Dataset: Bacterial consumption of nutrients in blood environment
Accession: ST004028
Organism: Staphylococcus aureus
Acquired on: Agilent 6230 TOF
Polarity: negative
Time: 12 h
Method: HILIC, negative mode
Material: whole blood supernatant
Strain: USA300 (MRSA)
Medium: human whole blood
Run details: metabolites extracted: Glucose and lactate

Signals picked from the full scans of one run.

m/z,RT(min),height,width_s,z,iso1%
952.791,7.07,8.6e3,49,-,-
622.874,7.07,6.6e3,7,-,-
104.953,7.08,7.1e3,99,-,-
132.866,7.10,1.0e4,34,-,-
220.933,7.10,8.1e3,20,-,-
994.770,7.10,7.0e3,47,-,-
674.860,7.10,7.0e3,59,-,-
302.998,7.12,1.8e4,28,1,23
339.230,7.12,1.1e4,37,-,-
594.844,7.12,7.8e3,59,-,-
714.843,7.13,1.5e4,165,-,-
134.864,7.13,1.1e4,33,-,-
1062.755,7.13,7.0e3,48,-,-
605.877,7.15,9.0e3,73,-,-
676.307,7.15,8.0e3,16,-,-
302.003,7.17,7.6e3,20,-,-
606.871,7.17,6.7e3,61,-,-
1070.751,7.17,6.7e3,48,-,-
744.297,7.17,6.0e3,18,-,-
540.329,7.18,1.5e4,16,1,35
608.317,7.18,1.0e4,16,1,38
248.038,7.20,1.2e4,13,-,-
112.041,7.20,1.0e4,6,-,-
816.815,7.20,9.8e3,46,-,-
469.902,7.20,8.5e3,41,-,-
1130.743,7.20,6.4e3,46,1,75
180.050,7.20,6.1e3,9,-,-
782.829,7.22,1.5e4,102,-,-
301.061,7.22,1.1e4,118,-,-
134.045,7.22,7.4e3,12,-,-
182.985,7.22,7.3e3,83,-,-
638.860,7.23,9.8e3,47,-,-
622.857,7.23,6.4e3,13,-,-
1164.743,7.25,8.5e3,53,-,-
1138.738,7.28,6.9e3,46,-,-
1028.769,7.30,1.2e4,50,-,-
538.884,7.30,6.8e3,60,-,-
112.038,7.32,8.6e3,14,-,-
825.811,7.32,7.4e3,53,-,-
526.857,7.32,6.6e3,62,-,-
